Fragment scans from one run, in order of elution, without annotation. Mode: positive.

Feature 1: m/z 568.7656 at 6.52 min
133.085  0.10
141.103  0.09
155.081  0.10
169.097  0.16
177.112  0.09
186.123  1.00
187.124  0.07
201.123  0.30
202.125  0.06
214.117  0.25
215.138  0.10
229.153  0.10
230.117  0.08
231.097  0.05
266.148  0.07
284.124  0.56
285.128  0.08
299.102  0.05
300.154  0.06
312.155  0.26
330.169  0.11
369.211  0.18
397.207  0.41
398.211  0.06
428.145  0.06
429.231  0.07
496.273  0.17
497.281  0.06

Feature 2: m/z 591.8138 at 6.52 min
120.081  0.07
133.087  0.23
147.075  0.09
154.122  0.18
155.082  0.10
177.112  0.18
182.117  0.13
183.149  0.15
186.123  0.10
197.128  0.12
215.137  0.14
217.133  0.11
229.154  0.20
230.113  1.00
231.116  0.19
244.131  0.20
245.127  0.13
253.227  0.10
286.137  0.11
304.146  0.18
317.187  0.10
323.171  0.11
337.222  0.18
345.178  0.17
351.170  0.12
365.218  0.14
399.200  0.09
589.299  0.10

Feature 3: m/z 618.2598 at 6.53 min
120.079  0.12
133.085  0.17
147.076  0.20
183.149  0.16
195.113  0.13
217.134  0.11
222.094  0.11
227.101  0.15
229.153  0.47
230.113  0.15
244.128  0.91
245.129  0.18
268.197  0.11
284.125  0.11
303.146  0.13
326.206  0.16
341.182  0.81
342.183  0.17
357.110  0.22
375.137  0.31
393.972  0.21
413.975  0.22
415.973  0.15
455.990  0.30
475.992  0.21
477.986  0.36
540.007  1.00
558.017  0.32

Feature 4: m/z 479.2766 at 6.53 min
120.082  0.22
133.084  0.08
136.074  0.17
140.142  0.43
144.079  0.09
155.080  0.20
166.085  0.11
183.150  0.13
184.068  0.08
185.107  0.15
204.138  0.27
215.139  0.17
217.133  0.26
223.106  0.12
229.155  1.00
230.158  0.16
231.111  0.15
244.131  0.12
245.128  0.34
273.159  0.10
286.176  0.17
303.203  0.83
304.211  0.14
331.199  0.53
332.205  0.10
337.189  0.09
399.202  0.35
477.246  0.13

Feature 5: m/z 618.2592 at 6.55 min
133.086  0.16
183.148  0.08
186.121  0.10
187.104  0.07
211.147  0.07
215.136  0.07
217.132  0.08
222.095  0.11
229.153  0.21
230.113  0.14
232.070  0.10
244.128  1.00
245.129  0.13
250.090  0.12
284.123  0.07
326.205  0.09
341.182  0.57
342.183  0.18
357.109  0.14
375.136  0.33
393.967  0.14
413.981  0.11
415.971  0.13
455.987  0.13
475.995  0.15
477.991  0.22
540.005  0.69
558.014  0.24

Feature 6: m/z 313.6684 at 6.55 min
116.070  0.16
156.100  0.04
178.059  0.05
188.045  0.03
205.072  0.04
206.055  0.37
207.057  0.04
255.123  0.02
273.134  1.00
274.136  0.20
301.128  0.18
302.131  0.05

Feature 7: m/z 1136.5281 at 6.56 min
214.120  0.08
229.149  0.09
230.116  0.09
244.127  0.08
245.117  0.10
284.124  0.21
344.181  0.29
397.206  0.32
398.210  0.11
496.275  0.27
583.321  0.16
584.333  0.09
610.325  0.26
625.322  0.09
626.322  0.09
694.344  0.08
709.385  0.23
710.391  0.13
825.437  0.53
826.440  0.23
827.438  0.10
838.430  0.08
923.416  1.00
924.421  0.45
925.426  0.10
1038.548  0.20
1039.551  0.14
1136.525  0.84

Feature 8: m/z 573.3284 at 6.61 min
120.080  0.21
133.085  0.10
155.083  0.04
170.059  0.05
183.148  0.06
186.124  0.07
187.122  0.04
197.129  0.03
201.125  0.04
204.103  0.05
213.085  0.03
215.136  0.03
218.117  1.00
219.118  0.14
223.067  0.04
229.154  0.40
230.116  0.03
230.157  0.03
231.100  0.05
246.112  0.58
247.117  0.10
267.081  0.03
284.126  0.05
317.185  0.16
318.190  0.03
345.180  0.06
346.188  0.03
360.188  0.03

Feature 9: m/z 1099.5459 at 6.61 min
183.148  0.04
229.156  0.02
230.113  0.18
245.113  0.03
252.136  0.05
337.222  0.34
338.224  0.08
344.182  0.03
359.159  0.10
360.168  0.02
365.216  0.67
366.219  0.14
367.225  0.03
440.250  0.08
441.253  0.03
506.228  0.07
577.301  0.04
583.328  0.03
594.323  1.00
595.327  0.34
596.330  0.06
660.298  0.03
870.441  0.06
871.452  0.04

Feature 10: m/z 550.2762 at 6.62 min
116.068  0.03
133.063  0.05
133.085  0.08
136.075  0.04
155.081  0.17
177.110  0.05
183.149  0.34
184.150  0.06
211.143  0.04
213.085  0.17
217.133  0.06
229.154  0.15
230.113  1.00
231.116  0.15
234.110  0.05
240.171  0.06
241.082  0.03
244.092  0.05
245.126  0.06
252.134  0.19
337.222  0.51
338.226  0.11
359.159  0.27
360.162  0.07
365.217  0.26
366.220  0.06
399.205  0.04
506.225  0.07

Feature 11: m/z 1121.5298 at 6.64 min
229.153  0.03
230.112  0.04
244.129  0.03
245.112  0.07
326.203  0.03
337.219  0.04
338.225  0.03
344.184  0.03
345.181  0.02
360.187  0.02
365.216  0.12
383.229  0.03
440.247  0.03
583.326  0.07
584.325  0.03
594.324  0.19
595.325  0.12
596.331  0.04
638.345  0.02
781.462  0.04
827.437  0.02
926.498  0.03
1008.497  0.02
1104.507  0.07
1105.510  0.07
1106.542  0.02
1119.447  0.02
1121.530  1.00

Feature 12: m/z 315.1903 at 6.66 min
116.071  0.03
120.080  0.03
130.060  0.03
135.028  0.03
144.081  0.03
152.058  0.05
153.039  0.03
154.159  0.45
155.162  0.08
156.101  0.04
168.087  0.03
169.084  0.05
178.060  0.12
183.063  0.03
185.067  0.10
188.043  0.04
200.163  1.00
201.165  0.16
206.056  0.31
207.058  0.06
213.064  0.03
217.071  0.03
231.086  0.03
273.134  0.32
274.138  0.06
281.223  0.02
301.124  0.04
313.108  0.03

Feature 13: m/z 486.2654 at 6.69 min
116.072  0.12
120.082  0.07
133.088  0.12
136.077  0.08
154.123  0.71
155.081  0.16
155.125  0.07
173.085  0.06
182.117  0.45
183.120  0.09
183.148  0.14
217.133  0.50
229.153  1.00
230.156  0.18
245.128  0.27
246.134  0.08
286.179  0.08
302.147  0.08
317.188  0.39
318.190  0.07
323.167  0.08
342.180  0.07
345.181  0.71
346.183  0.21
383.228  0.08
399.200  0.18
400.199  0.06
444.350  0.10

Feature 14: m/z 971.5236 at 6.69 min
154.123  0.17
155.081  0.03
182.116  0.09
186.124  0.04
215.138  0.04
217.132  0.10
229.153  0.31
244.127  0.05
245.112  0.06
286.176  0.11
317.184  0.09
345.179  0.46
346.181  0.09
383.227  1.00
384.231  0.17
385.233  0.04
397.209  0.03
399.205  0.10
400.205  0.04
442.237  0.04
530.296  0.04
561.306  0.10
589.301  0.27
590.309  0.09
627.350  0.28
628.349  0.09
743.370  0.06
971.520  0.11

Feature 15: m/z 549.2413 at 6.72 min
101.062  0.10
133.085  0.41
136.077  0.11
147.099  0.09
155.080  0.14
173.113  0.11
177.110  0.31
183.150  0.25
195.077  0.13
197.127  0.12
213.085  0.15
229.155  1.00
230.112  0.40
230.156  0.20
241.081  0.27
244.092  0.27
244.129  0.28
245.130  0.11
252.130  0.09
257.090  0.09
258.108  0.20
326.151  0.13
337.225  0.22
355.129  0.17
369.137  0.24
372.151  0.09
484.167  0.16
501.198  0.18

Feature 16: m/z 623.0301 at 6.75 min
129.091  0.05
133.085  0.19
147.075  0.04
147.101  0.05
177.112  0.12
183.149  0.08
191.126  0.07
221.137  0.06
229.153  0.07
230.113  0.04
273.139  0.05
289.941  0.08
291.939  0.05
301.130  0.05
331.950  0.09
351.958  0.07
393.969  0.17
395.963  0.04
413.977  0.13
415.968  0.10
455.988  0.14
457.987  0.07
475.995  0.14
477.988  0.32
540.007  0.92
541.011  0.13
558.014  0.33
623.033  1.00

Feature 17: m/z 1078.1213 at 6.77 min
213.125  0.06
229.152  0.09
230.113  0.07
244.129  0.11
245.112  1.00
246.115  0.17
296.200  0.06
326.204  0.06
344.180  0.12
355.161  0.07
356.153  0.06
360.190  0.06
373.173  0.11
376.184  0.06
383.225  0.05
428.213  0.05
440.250  0.07
583.323  0.42
584.323  0.14
638.352  0.05
682.386  0.06
779.360  0.04
827.433  0.39
828.437  0.21
829.434  0.07
926.500  0.07
1075.525  0.06
1076.550  0.06

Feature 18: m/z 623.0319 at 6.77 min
102.068  0.06
133.085  0.18
177.114  0.14
183.150  0.06
211.143  0.04
229.153  0.10
273.134  0.06
289.947  0.07
290.925  0.05
291.938  0.05
331.953  0.12
351.208  0.06
351.960  0.08
391.967  0.05
393.967  0.20
395.966  0.05
411.979  0.05
413.974  0.12
415.971  0.12
455.985  0.20
457.984  0.05
475.996  0.14
477.989  0.34
478.988  0.06
540.006  1.00
541.006  0.09
558.017  0.32
623.032  0.91

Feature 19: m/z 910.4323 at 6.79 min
120.080  0.01
133.087  0.02
183.145  0.01
212.104  0.01
215.139  0.02
217.132  0.02
229.155  0.07
230.115  0.03
230.154  0.01
244.128  0.04
245.121  0.03
263.138  0.01
302.171  0.01
326.205  0.01
344.181  0.02
359.162  0.01
365.211  0.01
383.229  0.05
384.234  0.05
385.230  0.01
405.209  0.01
428.213  0.04
440.244  0.01
638.361  0.02
649.325  0.03
797.349  0.10
798.354  0.04
910.433  1.00

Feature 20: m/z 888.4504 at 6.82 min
155.080  0.05
229.154  0.52
230.157  0.07
286.176  0.17
287.179  0.03
337.223  0.05
344.180  0.04
359.160  0.23
360.163  0.06
365.217  0.04
383.228  1.00
384.232  0.20
385.233  0.04
506.229  0.06
507.233  0.02

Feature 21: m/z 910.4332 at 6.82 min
133.087  0.01
217.125  0.01
229.155  0.04
230.107  0.01
230.157  0.01
244.130  0.03
245.112  0.02
261.121  0.01
326.213  0.01
341.182  0.01
344.182  0.01
359.166  0.01
360.165  0.01
383.230  0.06
384.231  0.03
385.236  0.01
405.211  0.02
406.211  0.01
428.210  0.01
440.254  0.01
583.320  0.01
649.332  0.01
650.331  0.01
700.283  0.01
797.350  0.08
798.353  0.03
799.359  0.01
910.433  1.00

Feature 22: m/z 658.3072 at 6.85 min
129.092  0.02
133.084  0.08
147.102  0.03
170.061  0.02
177.112  0.05
183.150  0.04
211.141  0.04
217.129  0.02
227.103  0.03
229.154  0.04
230.114  0.02
244.130  0.05
245.112  1.00
246.117  0.13
267.133  0.36
268.135  0.05
303.181  0.07
331.176  0.03

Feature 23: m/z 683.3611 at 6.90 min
133.086  0.03
177.111  0.03
213.086  0.10
229.154  0.03
230.112  1.00
231.115  0.10
327.189  0.03
329.182  0.03
355.184  0.11
356.186  0.02
454.249  0.02

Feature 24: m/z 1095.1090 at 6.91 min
215.135  0.09
229.150  0.11
230.111  0.27
231.117  0.08
244.126  0.18
245.111  1.00
246.116  0.09
274.096  0.09
326.205  0.09
330.179  0.09
344.177  0.31
356.164  0.08
373.160  0.09
440.248  0.14
455.262  0.16
472.296  0.07
583.321  0.58
584.326  0.17
585.328  0.07
594.321  0.11
638.346  0.11
673.354  0.35
674.353  0.18
705.346  0.17
827.429  0.70
828.427  0.21
843.458  0.09
926.504  0.13

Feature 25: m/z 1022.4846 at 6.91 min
229.154  0.32
230.113  0.28
244.129  0.31
245.112  0.73
274.093  0.11
284.121  0.16
344.182  0.16
369.205  0.12
383.191  0.13
397.208  0.20
441.244  0.10
472.241  0.10
496.276  0.55
583.323  0.52
584.326  0.12
595.347  0.30
638.346  0.12
673.349  0.32
674.355  0.12
705.337  0.10
724.394  0.10
825.430  0.11
826.450  0.09
827.435  0.23
828.450  0.12
924.506  0.31
925.505  0.19
1022.484  1.00

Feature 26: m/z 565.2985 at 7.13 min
133.061  0.03
133.085  0.04
177.112  0.03
191.127  0.03
193.097  0.68
194.100  0.11
198.124  0.05
213.086  0.11
221.091  0.37
222.096  0.05
226.118  0.38
227.102  0.04
227.123  0.05
230.113  1.00
231.115  0.09
318.145  0.07
335.169  0.03
337.171  0.03
339.202  0.13
356.212  0.04
440.246  0.03
446.204  0.15
447.203  0.07
468.246  0.23
469.250  0.06
559.286  0.10
560.288  0.03
563.378  0.03

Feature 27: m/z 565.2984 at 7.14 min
115.085  0.04
133.060  0.05
133.085  0.04
177.112  0.04
193.096  0.75
194.099  0.08
198.126  0.06
213.086  0.12
221.091  0.40
222.095  0.05
226.118  0.44
227.119  0.07
229.153  0.04
230.113  1.00
231.116  0.10
243.138  0.04
318.144  0.06
335.168  0.05
339.200  0.12
356.219  0.04
371.186  0.04
440.251  0.04
446.201  0.19
447.206  0.03
468.244  0.27
469.248  0.06
553.328  0.03
559.287  0.12

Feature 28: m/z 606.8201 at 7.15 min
120.080  0.09
136.075  0.30
154.121  0.07
155.083  0.10
182.116  0.09
183.150  0.09
199.107  0.13
213.086  0.10
217.133  0.12
227.102  0.27
229.119  0.07
230.113  1.00
231.114  0.08
245.128  0.15
253.192  0.08
280.148  0.07
281.185  0.13
337.223  0.33
342.178  0.19
344.180  0.45
345.185  0.10
365.216  0.21
399.202  0.08
427.267  0.07
455.263  0.18
472.290  0.07
583.322  0.21
584.324  0.07

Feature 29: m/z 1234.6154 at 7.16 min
229.153  0.03
244.128  0.03
245.111  0.06
274.089  0.03
326.206  0.02
337.219  0.03
344.181  0.05
360.188  0.03
365.219  0.06
366.216  0.02
376.184  0.03
440.242  0.05
583.323  0.03
594.319  0.17
595.328  0.11
596.332  0.02
597.339  0.02
609.354  0.04
610.350  0.02
827.417  0.03
839.450  0.03
852.496  0.02
927.504  0.02
984.528  0.02
1217.592  0.04
1218.613  0.05
1219.583  0.02
1234.615  1.00

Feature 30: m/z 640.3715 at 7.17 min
120.081  0.02
126.056  0.02
133.085  0.07
154.122  0.33
155.125  0.03
177.110  0.03
182.117  0.25
183.119  0.04
183.148  0.03
195.113  0.06
196.114  0.02
229.154  0.10
230.110  0.03
245.113  0.02
253.190  0.16
254.197  0.03
263.138  0.74
264.142  0.13
265.146  0.02
281.185  0.12
282.186  0.03
287.190  0.02
360.190  1.00
361.193  0.20

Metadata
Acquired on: maXis
Study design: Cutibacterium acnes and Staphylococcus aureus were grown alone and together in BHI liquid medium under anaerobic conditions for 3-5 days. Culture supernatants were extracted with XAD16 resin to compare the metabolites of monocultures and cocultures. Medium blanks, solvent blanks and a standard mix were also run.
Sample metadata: run type: medium control; medium: BHI liquid medium; method: C18 reversed phase, ESI positive, maXis Q-TOF
Dataset: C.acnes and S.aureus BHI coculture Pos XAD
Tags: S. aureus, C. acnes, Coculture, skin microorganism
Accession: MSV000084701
